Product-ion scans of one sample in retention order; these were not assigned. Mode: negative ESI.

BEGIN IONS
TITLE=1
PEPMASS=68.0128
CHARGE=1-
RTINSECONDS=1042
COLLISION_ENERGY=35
68.013 999
50.002 408
65.997 26
END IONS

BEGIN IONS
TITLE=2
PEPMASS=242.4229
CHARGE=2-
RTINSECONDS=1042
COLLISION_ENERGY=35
229.433 999
74.993 956
228.933 772
229.932 725
242.423 668
215.943 539
216.925 373
216.443 322
203.454 311
207.949 300
223.027 288
176.932 239
216.942 235
330.935 229
75.993 197
76.990 195
229.915 190
338.751 177
223.016 174
331.917 174
62.822 171
228.944 171
129.578 168
158.337 165
117.949 164
101.753 154
194.947 154
481.389 152
END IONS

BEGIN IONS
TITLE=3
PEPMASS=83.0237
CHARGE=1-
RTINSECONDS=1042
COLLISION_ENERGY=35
83.024 999
65.013 20
END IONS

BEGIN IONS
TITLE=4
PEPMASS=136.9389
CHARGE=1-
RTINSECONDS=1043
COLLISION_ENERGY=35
136.939 999
78.958 82
93.033 37
65.997 24
67.029 21
81.045 20
109.039 19
56.036 14
119.101 13
88.923 13
51.948 13
END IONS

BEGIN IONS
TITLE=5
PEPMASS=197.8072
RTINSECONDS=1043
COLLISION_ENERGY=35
162.838 999
160.841 372
197.807 89
END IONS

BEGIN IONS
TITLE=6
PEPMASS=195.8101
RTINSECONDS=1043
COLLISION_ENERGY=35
182.958 999
169.051 842
74.993 775
136.939 593
137.940 573
END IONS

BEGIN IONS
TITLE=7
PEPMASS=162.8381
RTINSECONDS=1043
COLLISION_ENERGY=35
121.051 999
82.040 274
136.051 262
121.040 154
120.056 118
65.013 89
95.060 85
66.009 66
97.040 57
106.040 53
120.043 47
146.035 46
81.045 41
65.997 41
END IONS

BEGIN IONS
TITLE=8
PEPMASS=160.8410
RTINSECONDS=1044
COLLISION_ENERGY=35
80.916 999
134.035 372
65.013 177
94.963 167
76.990 133
120.019 110
119.060 101
121.027 96
120.055 93
132.984 84
96.055 69
91.029 67
118.040 67
103.954 64
65.997 64
71.013 62
131.034 62
134.981 61
120.971 57
92.024 55
134.071 51
END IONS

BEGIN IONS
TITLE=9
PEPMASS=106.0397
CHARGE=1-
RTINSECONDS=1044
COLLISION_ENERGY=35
106.040 999
65.013 137
64.018 104
79.029 9
END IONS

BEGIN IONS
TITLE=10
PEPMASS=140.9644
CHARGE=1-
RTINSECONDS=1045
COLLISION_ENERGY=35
74.993 999
63.961 59
END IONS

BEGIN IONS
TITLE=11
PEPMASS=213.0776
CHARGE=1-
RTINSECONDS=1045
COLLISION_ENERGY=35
213.078 999
64.969 213
149.115 112
63.961 104
147.100 70
142.004 46
141.000 34
93.053 31
92.049 30
136.043 29
157.015 22
148.112 17
156.012 16
65.968 15
137.046 15
66.965 9
146.096 9
END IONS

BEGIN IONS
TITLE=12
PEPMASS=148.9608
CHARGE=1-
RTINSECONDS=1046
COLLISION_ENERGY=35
148.961 999
74.993 540
106.040 32
END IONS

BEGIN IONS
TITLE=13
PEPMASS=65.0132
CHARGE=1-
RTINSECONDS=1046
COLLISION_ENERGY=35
65.013 999
64.005 22
64.969 7
END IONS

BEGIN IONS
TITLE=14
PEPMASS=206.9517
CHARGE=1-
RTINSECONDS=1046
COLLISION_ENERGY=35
206.952 999
132.983 70
74.993 12
188.941 6
END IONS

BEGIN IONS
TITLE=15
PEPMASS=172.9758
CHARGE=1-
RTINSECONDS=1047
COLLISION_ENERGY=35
132.983 999
172.976 891
74.993 504
90.970 133
154.959 123
132.056 81
154.947 64
146.035 48
65.013 44
91.029 40
END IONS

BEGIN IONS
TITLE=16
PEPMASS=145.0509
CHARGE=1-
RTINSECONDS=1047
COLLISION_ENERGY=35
118.040 999
145.051 511
65.013 86
77.013 73
100.925 59
70.051 44
130.027 41
64.018 41
END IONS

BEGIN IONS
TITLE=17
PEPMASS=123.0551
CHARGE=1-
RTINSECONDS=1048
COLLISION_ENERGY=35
123.055 999
81.045 969
82.029 358
58.029 160
64.018 118
65.013 96
95.060 95
96.044 79
82.040 62
75.940 59
95.968 58
81.006 56
103.975 55
109.027 54
54.973 53
120.108 53
94.988 52
55.928 51
86.909 51
94.992 51
104.004 48
END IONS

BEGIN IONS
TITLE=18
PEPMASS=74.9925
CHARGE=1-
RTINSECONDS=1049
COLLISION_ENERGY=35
74.993 999
END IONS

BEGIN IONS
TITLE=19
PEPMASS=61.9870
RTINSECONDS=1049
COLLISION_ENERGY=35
61.987 999
61.995 390
60.992 8
END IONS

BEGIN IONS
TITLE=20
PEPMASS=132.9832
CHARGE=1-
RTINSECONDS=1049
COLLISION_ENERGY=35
132.983 999
74.993 94
93.000 32
91.029 24
106.040 22
65.013 19
67.029 9
82.040 6
105.045 6
END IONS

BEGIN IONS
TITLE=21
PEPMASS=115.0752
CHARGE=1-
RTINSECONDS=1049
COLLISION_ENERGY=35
115.075 999
74.993 441
73.040 173
71.049 130
71.013 56
97.930 55
59.013 48
80.904 40
58.943 36
END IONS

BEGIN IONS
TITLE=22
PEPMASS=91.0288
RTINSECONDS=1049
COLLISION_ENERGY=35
91.029 999
74.990 508
50.002 222
68.087 40
64.029 38
50.950 29
END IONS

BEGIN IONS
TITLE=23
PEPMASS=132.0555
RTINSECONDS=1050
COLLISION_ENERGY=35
91.029 999
132.056 824
67.029 622
105.045 324
81.045 212
74.993 173
65.013 137
64.018 58
93.000 47
END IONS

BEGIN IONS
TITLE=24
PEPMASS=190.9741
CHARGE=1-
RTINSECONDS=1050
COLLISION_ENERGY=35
190.974 999
164.939 67
150.959 26
132.983 21
90.970 20
74.993 7
134.981 6
END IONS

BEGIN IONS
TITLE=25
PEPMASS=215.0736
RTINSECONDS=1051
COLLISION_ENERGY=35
215.074 999
66.965 209
148.961 209
149.116 134
65.957 106
147.100 77
174.940 63
144.008 49
144.000 45
142.997 42
93.053 38
192.951 33
74.993 29
138.038 29
92.049 27
132.983 27
159.010 25
139.042 18
188.953 18
158.007 14
171.019 9
END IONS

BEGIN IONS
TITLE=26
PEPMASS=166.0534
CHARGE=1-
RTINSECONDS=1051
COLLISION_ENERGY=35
166.054 999
79.956 444
124.051 43
82.040 43
97.040 38
80.964 36
81.045 35
74.993 29
124.087 21
122.032 20
END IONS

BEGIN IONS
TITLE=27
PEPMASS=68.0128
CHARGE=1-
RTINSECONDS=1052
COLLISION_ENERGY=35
68.013 999
50.002 359
65.997 30
END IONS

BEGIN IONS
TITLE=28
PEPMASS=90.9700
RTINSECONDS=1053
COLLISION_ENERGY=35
90.970 999
74.990 95
50.002 77
59.966 13
64.018 11
64.011 9
63.999 8
76.925 7
END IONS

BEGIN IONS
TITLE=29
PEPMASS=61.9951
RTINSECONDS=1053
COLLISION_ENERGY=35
61.987 999
61.995 366
60.992 7
END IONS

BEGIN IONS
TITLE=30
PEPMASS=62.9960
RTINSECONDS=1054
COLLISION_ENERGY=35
62.996 999
60.992 5
END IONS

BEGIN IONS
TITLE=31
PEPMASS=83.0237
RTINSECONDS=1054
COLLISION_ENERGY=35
83.024 999
65.013 18
68.000 6
65.997 5
END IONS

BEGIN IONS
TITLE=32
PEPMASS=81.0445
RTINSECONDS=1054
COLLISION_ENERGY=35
81.045 999
65.013 167
64.018 44
63.978 10
67.925 9
END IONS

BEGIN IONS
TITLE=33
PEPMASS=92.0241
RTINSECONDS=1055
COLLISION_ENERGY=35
65.013 999
92.024 684
50.002 67
END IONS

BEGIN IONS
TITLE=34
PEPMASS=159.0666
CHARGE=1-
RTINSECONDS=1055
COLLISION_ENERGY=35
106.040 999
78.918 872
159.067 759
74.993 667
132.056 647
65.013 524
118.040 302
119.048 177
93.053 160
76.990 151
91.029 144
90.009 124
89.013 112
132.983 111
135.982 94
133.051 85
144.043 80
132.019 74
118.941 72
77.013 66
92.966 58
140.964 57
116.024 56
133.040 56
90.970 52
115.075 49
66.009 48
64.018 41
END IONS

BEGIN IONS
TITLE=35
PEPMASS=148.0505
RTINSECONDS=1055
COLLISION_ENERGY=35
74.993 999
148.051 367
106.040 123
146.097 112
65.013 89
121.040 84
92.049 82
105.045 45
END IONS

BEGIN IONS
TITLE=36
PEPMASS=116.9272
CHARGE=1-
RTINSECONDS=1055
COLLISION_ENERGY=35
116.927 999
99.925 192
73.028 95
90.008 68
59.013 13
57.033 11
99.008 9
75.919 8
END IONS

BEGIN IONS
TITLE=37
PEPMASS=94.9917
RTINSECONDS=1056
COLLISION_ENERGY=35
76.969 999
94.992 285
END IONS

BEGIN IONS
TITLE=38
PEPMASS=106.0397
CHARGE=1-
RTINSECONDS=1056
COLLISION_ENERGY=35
106.040 999
65.013 144
64.018 100
END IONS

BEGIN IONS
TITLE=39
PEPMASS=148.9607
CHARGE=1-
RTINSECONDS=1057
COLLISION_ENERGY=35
148.961 999
74.993 602
106.040 27
END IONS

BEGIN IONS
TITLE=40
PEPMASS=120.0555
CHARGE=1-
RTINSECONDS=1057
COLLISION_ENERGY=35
120.056 999
94.992 46
65.013 39
79.029 38
93.008 17
61.987 13
65.997 13
100.111 10
END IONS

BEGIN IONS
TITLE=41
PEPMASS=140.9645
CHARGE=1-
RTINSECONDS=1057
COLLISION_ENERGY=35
74.993 999
63.961 59
END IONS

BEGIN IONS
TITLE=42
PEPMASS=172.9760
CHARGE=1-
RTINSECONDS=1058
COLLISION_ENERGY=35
132.983 999
172.976 886
74.993 506
90.970 141
154.959 126
132.056 103
146.035 102
154.947 82
65.013 59
119.024 50
91.029 49
END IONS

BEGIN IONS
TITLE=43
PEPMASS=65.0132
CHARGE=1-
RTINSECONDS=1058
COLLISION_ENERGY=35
65.013 999
64.005 26
64.969 7
END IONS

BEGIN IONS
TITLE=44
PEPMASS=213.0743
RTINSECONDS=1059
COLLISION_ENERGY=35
213.078 999
64.969 202
149.116 123
63.961 103
147.100 78
142.004 50
141.001 37
93.053 33
92.049 31
136.043 30
157.015 23
148.112 17
137.046 16
65.968 15
156.012 14
146.097 11
66.965 8
END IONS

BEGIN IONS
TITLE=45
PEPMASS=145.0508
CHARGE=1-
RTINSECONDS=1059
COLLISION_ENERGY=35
118.040 999
145.051 410
77.013 101
65.013 84
100.925 56
64.018 50
105.032 45
END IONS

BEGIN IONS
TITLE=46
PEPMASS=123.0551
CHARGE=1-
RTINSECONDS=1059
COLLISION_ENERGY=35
123.055 999
81.045 993
82.029 295
58.029 180
65.013 127
82.040 107
64.018 99
96.044 67
95.060 58
51.976 48
64.068 44
75.972 43
79.029 42
END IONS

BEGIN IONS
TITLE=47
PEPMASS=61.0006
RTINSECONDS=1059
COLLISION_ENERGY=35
60.992 999
END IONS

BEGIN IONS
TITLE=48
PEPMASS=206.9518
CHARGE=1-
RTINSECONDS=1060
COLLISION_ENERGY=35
206.952 999
132.983 76
74.992 12
188.941 5
END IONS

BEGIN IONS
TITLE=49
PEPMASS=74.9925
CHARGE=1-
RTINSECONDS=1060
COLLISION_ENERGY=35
74.993 999
END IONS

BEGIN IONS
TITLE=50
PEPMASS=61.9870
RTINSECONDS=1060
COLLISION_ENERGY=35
61.987 999
61.995 382
60.992 7
END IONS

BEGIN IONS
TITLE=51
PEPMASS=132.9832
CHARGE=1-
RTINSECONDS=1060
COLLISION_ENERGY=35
132.983 999
74.993 86
93.000 33
65.013 24
91.029 23
106.040 18
105.045 7
82.040 6
67.029 6
92.032 6
END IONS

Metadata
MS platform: Q Exactive
Preparation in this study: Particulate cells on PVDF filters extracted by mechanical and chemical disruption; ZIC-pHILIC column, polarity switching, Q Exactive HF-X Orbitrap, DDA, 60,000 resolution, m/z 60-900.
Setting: Puget Sound seawater, 8 m depth, summer
Method: HILIC negative mode DDA
Dose: 90 nM
Treatment: 13C7,15N-labelled homarine
Time: 12 hours
Latitude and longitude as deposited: 48.15 N, 123.01 W
Material: marine particulate matter on filter
Project: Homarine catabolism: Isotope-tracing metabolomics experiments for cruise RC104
